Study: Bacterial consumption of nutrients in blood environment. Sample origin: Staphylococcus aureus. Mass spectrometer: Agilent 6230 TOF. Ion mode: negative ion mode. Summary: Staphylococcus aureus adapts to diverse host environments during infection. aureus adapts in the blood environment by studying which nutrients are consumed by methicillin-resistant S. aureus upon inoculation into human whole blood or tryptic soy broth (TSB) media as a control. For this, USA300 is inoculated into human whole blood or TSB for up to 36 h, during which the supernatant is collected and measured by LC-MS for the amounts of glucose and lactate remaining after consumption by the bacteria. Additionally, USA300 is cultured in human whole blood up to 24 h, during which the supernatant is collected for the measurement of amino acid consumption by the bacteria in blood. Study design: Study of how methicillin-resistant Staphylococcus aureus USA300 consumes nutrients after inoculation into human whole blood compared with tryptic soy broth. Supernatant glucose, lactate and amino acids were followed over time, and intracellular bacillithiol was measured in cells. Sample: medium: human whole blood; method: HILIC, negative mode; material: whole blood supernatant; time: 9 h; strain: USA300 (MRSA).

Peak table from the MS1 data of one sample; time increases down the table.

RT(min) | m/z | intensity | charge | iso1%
4.44 | 856.574 | 7.6e3 | - | -
4.44 | 1023.491 | 7.4e3 | - | -
4.44 | 309.996 | 6.4e3 | - | -
4.46 | 224.049 | 1.0e4 | - | -
4.46 | 922.554 | 9.5e3 | 1 | 53
4.46 | 259.043 | 8.5e3 | - | -
4.46 | 256.939 | 8.3e3 | - | -
4.46 | 259.126 | 6.9e3 | - | -
4.48 | 356.904 | 6.7e3 | - | -
4.48 | 366.157 | 6.4e3 | - | -
4.49 | 99.971 | 1.0e4 | - | -
4.49 | 1023.505 | 8.0e3 | - | -
4.51 | 208.948 | 2.8e4 | - | -
4.51 | 514.323 | 1.9e4 | - | -
4.51 | 174.978 | 1.1e4 | - | -
4.51 | 187.008 | 1.0e4 | - | -
4.51 | 313.167 | 9.5e3 | - | -
4.51 | 206.961 | 8.8e3 | - | -
4.51 | 182.991 | 7.8e3 | - | -
4.53 | 302.069 | 9.2e3 | - | -
4.53 | 339.038 | 8.4e3 | - | -
4.53 | 963.533 | 7.6e3 | - | -
4.53 | 157.008 | 7.4e3 | - | -
4.53 | 329.084 | 6.0e3 | - | -
4.54 | 111.866 | 1.3e4 | - | -
4.54 | 565.320 | 8.0e3 | - | -
4.56 | 236.017 | 6.2e3 | - | -
4.56 | 379.156 | 6.1e3 | - | -
4.56 | 515.327 | 6.0e3 | - | -
4.58 | 855.582 | 1.5e4 | - | -
4.58 | 442.186 | 8.3e3 | - | -
4.58 | 327.175 | 7.5e3 | - | -
4.58 | 385.938 | 6.0e3 | - | -
4.59 | 239.993 | 1.3e4 | - | -
4.59 | 1116.461 | 8.7e3 | 1 | 67
4.59 | 821.557 | 7.3e3 | - | -
4.61 | 1094.476 | 1.4e4 | 1 | 64
4.61 | 355.917 | 7.7e3 | - | -
4.61 | 461.209 | 6.5e3 | - | -
4.61 | 162.958 | 6.2e3 | - | -
4.63 | 89.024 | 2.3e4 | - | -
4.63 | 279.074 | 1.2e4 | - | -
4.63 | 248.043 | 8.6e3 | - | -
4.63 | 133.921 | 7.0e3 | - | -
4.64 | 276.927 | 2.1e4 | - | -
4.64 | 120.037 | 8.9e3 | - | -
4.64 | 271.063 | 6.4e3 | - | -
4.68 | 132.012 | 1.7e4 | - | -
4.68 | 159.064 | 1.4e4 | - | -
4.68 | 234.987 | 1.4e4 | - | -
4.68 | 90.130 | 9.4e3 | - | -
4.68 | 442.181 | 7.8e3 | - | -
4.68 | 188.999 | 6.9e3 | - | -
4.68 | 850.501 | 6.7e3 | 1 | 54
4.69 | 158.990 | 2.3e4 | - | -
4.69 | 267.010 | 1.9e4 | - | -
4.69 | 1006.518 | 9.4e3 | 1 | 59
4.69 | 898.574 | 9.4e3 | - | -
4.69 | 224.043 | 9.3e3 | - | -
4.69 | 930.512 | 7.6e3 | - | -
4.69 | 888.539 | 7.6e3 | 1 | 52
4.69 | 182.991 | 7.2e3 | - | -
4.69 | 407.172 | 5.9e3 | - | -
4.71 | 226.047 | 6.4e3 | - | -
4.73 | 872.557 | 1.6e4 | - | -
4.73 | 257.048 | 9.5e3 | - | -
4.74 | 300.065 | 2.3e4 | - | -
4.74 | 206.962 | 1.3e4 | - | -
4.74 | 297.012 | 1.2e4 | - | -
4.74 | 198.921 | 9.1e3 | - | -
4.76 | 254.962 | 2.3e4 | - | -
4.76 | 238.935 | 8.7e3 | - | -
4.76 | 278.909 | 6.5e3 | - | -
4.76 | 127.987 | 6.1e3 | - | -
4.78 | 186.003 | 1.5e4 | - | -
4.78 | 856.587 | 7.8e3 | 1 | 40
4.78 | 258.921 | 7.7e3 | - | -
4.78 | 940.541 | 7.2e3 | 1 | 57
4.78 | 873.564 | 6.3e3 | - | -
4.79 | 830.587 | 2.5e4 | 1 | 50
4.79 | 293.042 | 1.4e4 | - | -
4.81 | 143.981 | 2.9e4 | - | -
4.81 | 281.026 | 1.2e4 | - | -
4.81 | 1038.000 | 9.6e3 | - | -
4.81 | 189.002 | 6.2e3 | - | -
4.83 | 104.954 | 1.1e4 | - | -
4.83 | 332.923 | 6.9e3 | - | -
4.84 | 237.959 | 1.6e4 | - | -
4.84 | 847.193 | 1.5e4 | 1 | 39
4.84 | 837.163 | 1.0e4 | - | -
4.84 | 763.188 | 1.0e4 | - | -
4.86 | 665.213 | 2.9e4 | 1 | 29
4.86 | 769.176 | 2.0e4 | 1 | 30
4.86 | 728.210 | 1.0e4 | - | -
4.86 | 759.149 | 8.4e3 | - | -
4.86 | 761.147 | 6.8e3 | - | -
4.86 | 1055.874 | 6.5e3 | - | -
4.86 | 915.180 | 6.0e3 | - | -
4.86 | 219.065 | 5.8e3 | - | -
4.89 | 136.861 | 2.5e4 | - | -
4.89 | 243.033 | 1.1e4 | - | -
4.89 | 133.921 | 8.5e3 | - | -
4.91 | 174.977 | 8.3e3 | - | -
4.91 | 351.062 | 8.2e3 | - | -
4.91 | 268.021 | 7.3e3 | - | -
4.91 | 539.138 | 6.9e3 | - | -
4.91 | 379.150 | 6.0e3 | - | -
4.93 | 336.928 | 2.5e4 | - | -
4.93 | 293.938 | 1.8e4 | - | -
4.93 | 334.933 | 1.6e4 | - | -
4.93 | 256.951 | 1.4e4 | - | -
4.93 | 124.981 | 1.2e4 | - | -
4.93 | 225.008 | 1.1e4 | - | -
4.93 | 206.960 | 1.1e4 | - | -
4.94 | 276.934 | 2.5e4 | - | -
4.94 | 252.019 | 1.5e4 | - | -
4.94 | 270.054 | 1.4e4 | - | -
4.94 | 146.922 | 8.8e3 | - | -
4.94 | 461.209 | 8.8e3 | - | -
4.94 | 348.073 | 7.1e3 | - | -
4.94 | 173.021 | 6.2e3 | - | -
4.94 | 432.892 | 6.0e3 | - | -
4.96 | 285.055 | 1.1e4 | - | -
4.96 | 364.102 | 8.6e3 | - | -
4.96 | 278.905 | 7.2e3 | - | -
4.96 | 346.080 | 6.7e3 | - | -
4.98 | 264.937 | 1.4e4 | - | -
4.98 | 226.046 | 8.1e3 | - | -
4.98 | 189.992 | 7.2e3 | - | -
4.98 | 1116.466 | 6.0e3 | - | -
4.99 | 294.928 | 1.9e4 | - | -
4.99 | 281.027 | 1.4e4 | - | -
4.99 | 88.004 | 8.8e3 | - | -
4.99 | 332.928 | 7.4e3 | - | -
4.99 | 303.923 | 6.9e3 | - | -
4.99 | 1094.478 | 6.6e3 | - | -
4.99 | 230.004 | 6.4e3 | - | -
4.99 | 333.067 | 6.1e3 | - | -
5.01 | 257.050 | 9.7e3 | - | -
5.01 | 195.023 | 8.8e3 | - | -
5.01 | 308.096 | 8.7e3 | - | -
5.01 | 287.950 | 7.1e3 | - | -
5.01 | 209.951 | 6.6e3 | - | -
5.03 | 426.185 | 1.3e4 | - | -
5.03 | 338.922 | 6.1e3 | - | -
5.04 | 350.925 | 2.0e4 | - | -
5.04 | 362.101 | 1.5e4 | 1 | 32
5.04 | 353.924 | 1.3e4 | - | -
5.04 | 440.120 | 1.2e4 | - | -
5.04 | 239.058 | 1.0e4 | - | -
5.04 | 198.960 | 7.3e3 | - | -
5.04 | 129.019 | 6.9e3 | - | -
5.04 | 553.158 | 6.6e3 | - | -
5.04 | 350.989 | 6.3e3 | - | -
5.06 | 276.930 | 2.1e4 | - | -
5.06 | 248.048 | 1.8e4 | - | -
5.06 | 271.067 | 1.5e4 | - | -
5.06 | 329.113 | 1.5e4 | - | -
5.06 | 339.058 | 1.4e4 | - | -
5.06 | 121.943 | 1.3e4 | - | -
5.06 | 306.023 | 9.0e3 | - | -
5.06 | 191.021 | 8.8e3 | - | -
5.06 | 240.937 | 8.8e3 | - | -
5.06 | 268.907 | 6.6e3 | - | -
5.06 | 396.142 | 6.2e3 | - | -
5.08 | 330.114 | 3.0e4 | - | -
5.08 | 217.013 | 2.0e4 | - | -
5.08 | 216.034 | 1.5e4 | - | -
5.08 | 225.013 | 1.1e4 | - | -
5.08 | 299.051 | 1.1e4 | - | -
5.08 | 512.270 | 8.4e3 | - | -
5.08 | 383.125 | 7.7e3 | - | -
5.08 | 349.088 | 7.2e3 | - | -
5.09 | 235.955 | 2.4e4 | - | -
5.09 | 263.069 | 2.3e4 | - | -
5.09 | 407.145 | 1.7e4 | 1 | 35
5.09 | 234.987 | 1.5e4 | - | -
5.09 | 130.955 | 9.4e3 | - | -
5.09 | 288.064 | 7.6e3 | - | -
5.09 | 218.031 | 7.5e3 | - | -
5.09 | 117.018 | 7.1e3 | - | -
5.09 | 401.109 | 6.3e3 | - | -
5.09 | 242.090 | 5.8e3 | - | -
5.11 | 292.139 | 3.2e4 | - | -
5.11 | 237.954 | 2.8e4 | - | -
5.11 | 735.455 | 2.7e4 | 1 | 53
5.11 | 762.473 | 2.6e4 | 1 | 58
5.11 | 360.987 | 2.3e4 | 1 | 28
5.11 | 392.118 | 1.8e4 | - | -
5.11 | 266.078 | 1.8e4 | - | -
5.11 | 314.099 | 1.7e4 | - | -
5.11 | 231.022 | 1.3e4 | - | -
5.11 | 238.932 | 1.3e4 | - | -
5.11 | 539.232 | 1.3e4 | - | -
5.11 | 260.045 | 1.2e4 | - | -
5.11 | 135.894 | 1.0e4 | - | -
5.11 | 287.045 | 1.0e4 | - | -
5.11 | 232.056 | 1.0e4 | - | -
5.11 | 238.016 | 9.7e3 | - | -
5.11 | 192.034 | 7.7e3 | - | -
5.11 | 189.991 | 7.6e3 | - | -
5.11 | 393.150 | 7.2e3 | - | -
5.11 | 315.098 | 6.8e3 | - | -
5.11 | 157.976 | 6.2e3 | - | -
5.11 | 174.075 | 6.0e3 | - | -
5.13 | 293.041 | 1.8e4 | - | -
5.13 | 425.238 | 1.7e4 | - | -
5.13 | 280.102 | 1.6e4 | - | -
5.13 | 214.028 | 1.4e4 | - | -
5.13 | 278.119 | 1.0e4 | - | -
5.13 | 203.077 | 9.8e3 | - | -
5.13 | 245.110 | 8.7e3 | - | -
5.13 | 485.257 | 8.1e3 | - | -
5.13 | 332.924 | 7.8e3 | - | -
5.14 | 178.942 | 2.3e4 | - | -
5.14 | 275.086 | 1.8e4 | - | -
5.14 | 317.074 | 7.7e3 | - | -
5.14 | 342.997 | 6.9e3 | - | -
5.14 | 379.157 | 6.5e3 | - | -
5.14 | 327.183 | 6.1e3 | - | -
5.14 | 266.932 | 5.8e3 | - | -
5.16 | 220.958 | 2.5e4 | - | -
5.16 | 224.950 | 2.4e4 | - | -
5.16 | 339.061 | 1.4e4 | - | -
5.16 | 263.999 | 1.3e4 | - | -
5.16 | 103.976 | 1.3e4 | - | -
5.16 | 235.035 | 1.2e4 | - | -
5.16 | 629.380 | 1.2e4 | - | -
5.16 | 242.027 | 1.1e4 | - | -
5.16 | 153.974 | 1.0e4 | - | -
5.16 | 133.927 | 7.3e3 | - | -
5.16 | 409.243 | 6.9e3 | - | -
5.16 | 384.103 | 6.6e3 | - | -
5.16 | 229.117 | 6.6e3 | - | -
5.16 | 266.984 | 6.1e3 | - | -
5.16 | 247.966 | 5.9e3 | - | -
5.18 | 164.070 | 2.6e4 | - | -
5.18 | 218.963 | 2.4e4 | - | -
5.18 | 262.055 | 2.3e4 | - | -
5.18 | 183.039 | 2.2e4 | - | -
5.18 | 170.944 | 2.2e4 | - | -
5.18 | 316.043 | 2.0e4 | - | -
5.18 | 517.255 | 1.8e4 | - | -
5.18 | 279.072 | 1.7e4 | - | -
5.18 | 246.026 | 1.7e4 | - | -
5.18 | 545.281 | 1.2e4 | - | -
5.18 | 459.219 | 1.1e4 | - | -
5.18 | 202.969 | 1.1e4 | - | -
5.18 | 175.048 | 1.0e4 | - | -
5.18 | 259.052 | 1.0e4 | - | -
5.18 | 118.925 | 9.1e3 | - | -
5.18 | 384.028 | 8.8e3 | - | -
5.18 | 1053.622 | 8.6e3 | - | -
5.18 | 146.922 | 7.7e3 | - | -
5.18 | 330.119 | 7.4e3 | - | -
5.18 | 165.067 | 6.4e3 | - | -
5.19 | 301.069 | 2.3e4 | - | -
5.19 | 295.052 | 2.0e4 | - | -
5.19 | 154.973 | 1.6e4 | - | -
5.19 | 624.410 | 1.2e4 | 1 | 49
5.19 | 256.956 | 1.2e4 | - | -
5.19 | 210.076 | 9.8e3 | - | -
5.19 | 864.562 | 9.8e3 | - | -
5.19 | 865.542 | 8.8e3 | - | -
5.19 | 297.070 | 7.8e3 | - | -
5.19 | 118.049 | 7.7e3 | - | -
5.19 | 285.039 | 7.3e3 | - | -
5.19 | 757.411 | 7.0e3 | - | -
5.19 | 452.021 | 6.4e3 | - | -
5.21 | 206.959 | 3.0e4 | - | -
5.21 | 677.543 | 2.3e4 | 1 | 47
5.21 | 242.101 | 1.2e4 | - | -
5.21 | 225.061 | 8.5e3 | - | -
5.21 | 220.069 | 8.4e3 | - | -
5.21 | 351.055 | 8.3e3 | - | -
5.21 | 284.104 | 7.6e3 | - | -
5.21 | 282.060 | 7.3e3 | - | -
5.21 | 368.032 | 6.9e3 | - | -
5.21 | 255.986 | 6.2e3 | - | -
5.21 | 452.015 | 6.0e3 | - | -
5.21 | 881.530 | 5.9e3 | - | -
5.23 | 232.058 | 2.7e4 | - | -
5.23 | 177.065 | 2.0e4 | - | -
5.23 | 176.046 | 1.9e4 | - | -
5.23 | 747.548 | 1.6e4 | 1 | 47
5.23 | 306.919 | 1.2e4 | - | -
5.23 | 579.380 | 9.7e3 | 1 | 55
5.23 | 257.059 | 9.7e3 | - | -
5.23 | 276.942 | 8.9e3 | - | -
5.23 | 436.023 | 8.2e3 | - | -
5.23 | 340.070 | 8.0e3 | - | -
5.23 | 225.058 | 7.8e3 | - | -
5.24 | 318.115 | 2.5e4 | - | -
5.24 | 120.037 | 1.8e4 | - | -
5.24 | 65.999 | 1.8e4 | - | -
5.24 | 138.019 | 1.8e4 | - | -
5.24 | 250.128 | 1.6e4 | - | -
5.24 | 240.089 | 1.1e4 | - | -
5.24 | 365.134 | 1.1e4 | - | -
5.24 | 449.266 | 7.4e3 | - | -
5.24 | 403.161 | 7.2e3 | - | -
5.24 | 587.990 | 7.0e3 | - | -
5.24 | 162.953 | 6.4e3 | - | -
5.26 | 815.514 | 1.3e4 | - | -
5.26 | 201.051 | 1.1e4 | - | -
5.26 | 816.544 | 7.9e3 | - | -
5.26 | 639.980 | 7.7e3 | - | -
5.26 | 520.002 | 7.3e3 | - | -
5.26 | 504.009 | 6.6e3 | - | -
5.26 | 182.078 | 6.6e3 | - | -
5.28 | 403.262 | 2.7e4 | 1 | 37
5.28 | 136.986 | 1.8e4 | - | -
5.28 | 374.905 | 1.2e4 | - | -
5.28 | 608.377 | 8.9e3 | - | -
5.28 | 707.971 | 7.3e3 | - | -
5.28 | 176.085 | 7.1e3 | - | -
5.28 | 723.963 | 6.3e3 | - | -
5.29 | 266.061 | 2.5e4 | - | -
5.29 | 581.524 | 2.4e4 | 1 | 46
5.29 | 158.988 | 1.8e4 | - | -
5.29 | 507.338 | 1.5e4 | - | -
5.29 | 442.893 | 1.4e4 | - | -
5.29 | 510.880 | 1.3e4 | - | -
5.29 | 158.056 | 8.7e3 | - | -
5.29 | 515.388 | 8.2e3 | - | -
5.29 | 883.543 | 7.4e3 | 1 | 60
5.29 | 609.556 | 7.2e3 | - | -
5.29 | 580.867 | 7.1e3 | - | -
5.29 | 655.974 | 6.2e3 | - | -
5.29 | 623.441 | 6.2e3 | - | -
5.29 | 951.523 | 5.9e3 | 1 | 68
5.31 | 151.050 | 2.8e4 | - | -
5.31 | 126.055 | 9.7e3 | - | -
5.31 | 444.893 | 5.9e3 | - | -
5.33 | 198.071 | 1.8e4 | - | -
5.33 | 86.987 | 1.7e4 | - | -
5.33 | 224.949 | 9.1e3 | - | -
5.33 | 643.414 | 8.8e3 | 1 | 59
5.34 | 578.868 | 1.6e4 | - | -
5.34 | 136.863 | 1.2e4 | - | -
5.36 | 351.058 | 7.0e3 | - | -
5.36 | 156.056 | 6.9e3 | - | -
5.38 | 111.869 | 9.9e3 | - | -
5.38 | 90.125 | 6.8e3 | - | -
5.38 | 468.897 | 5.9e3 | - | -
5.39 | 646.855 | 1.3e4 | - | -
5.39 | 57.976 | 9.5e3 | - | -
5.39 | 561.392 | 7.9e3 | - | -
5.41 | 940.629 | 9.3e3 | - | -
5.41 | 142.925 | 7.4e3 | - | -
5.41 | 109.051 | 6.4e3 | - | -
5.41 | 741.958 | 5.9e3 | - | -
5.43 | 252.045 | 3.2e4 | - | -
5.43 | 320.038 | 6.9e3 | - | -
5.43 | 200.033 | 6.7e3 | - | -
5.44 | 180.053 | 3.0e4 | - | -
5.44 | 184.058 | 2.9e4 | - | -
5.44 | 155.055 | 1.9e4 | - | -
5.44 | 116.070 | 1.5e4 | - | -
5.44 | 865.517 | 7.4e3 | - | -
5.44 | 162.076 | 7.0e3 | - | -
5.44 | 673.957 | 6.9e3 | - | -
5.44 | 605.976 | 6.8e3 | - | -
5.44 | 795.942 | 6.1e3 | - | -
5.46 | 659.967 | 6.2e3 | - | -
5.48 | 155.873 | 7.6e3 | - | -
5.49 | 1038.002 | 8.5e3 | - | -
5.49 | 84.008 | 7.4e3 | - | -
5.51 | 847.850 | 6.2e3 | - | -
5.54 | 218.943 | 2.2e4 | - | -
5.56 | 178.840 | 6.4e3 | - | -
5.58 | 568.361 | 9.4e3 | 1 | 39
5.58 | 636.349 | 9.4e3 | - | -
5.58 | 772.323 | 7.1e3 | 1 | 47
5.59 | 1021.632 | 1.1e4 | - | -
5.59 | 704.334 | 7.4e3 | 1 | 46
5.64 | 111.851 | 7.5e3 | - | -
5.69 | 719.858 | 7.3e3 | - | -
5.73 | 623.412 | 7.4e3 | - | -
5.74 | 1038.008 | 7.1e3 | - | -
5.76 | 632.317 | 5.9e3 | - | -
5.78 | 182.986 | 6.3e3 | - | -
5.79 | 218.946 | 2.2e4 | - | -
5.79 | 564.330 | 8.0e3 | - | -
5.79 | 1074.515 | 6.0e3 | - | -
5.81 | 339.230 | 2.0e4 | - | -
5.81 | 1084.225 | 1.2e4 | 1 | 41
5.81 | 1152.212 | 1.1e4 | 1 | 45
5.81 | 1035.797 | 7.5e3 | - | -
5.83 | 608.316 | 2.0e4 | 1 | 33
5.83 | 676.304 | 1.9e4 | 1 | 37
5.83 | 744.291 | 1.6e4 | 1 | 38
5.83 | 1016.238 | 1.1e4 | 1 | 38
5.83 | 1176.497 | 6.2e3 | - | -
5.83 | 1108.508 | 6.2e3 | - | -
5.84 | 540.329 | 2.5e4 | 1 | 33
5.84 | 812.278 | 1.4e4 | 1 | 44
5.84 | 948.252 | 1.3e4 | 1 | 34
5.84 | 880.266 | 1.3e4 | 1 | 43
5.89 | 182.983 | 6.5e3 | - | -
